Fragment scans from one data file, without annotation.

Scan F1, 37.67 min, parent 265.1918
mz|Relative intensity %
100.0756|35.77
105.0698|31.42
106.0651|28.83
107.0728|31.79
108.0807|41.58
109.0887|29.61
110.0599|27.81
110.0965|35.62
112.0757|93.90
114.0914|92.38
118.0652|41.43
119.0727|17.63
119.0857|20.59
120.0808|46.80
122.0965|52.25
124.0757|24.78
124.1121|29.64
131.0734|20.86
131.0855|21.44
132.0808|28.05
133.0889|20.91
134.0966|44.85
136.1123|20.54
146.0967|19.43
148.1122|100.00
148.1204|16.60
150.0914|38.50
150.1279|16.83
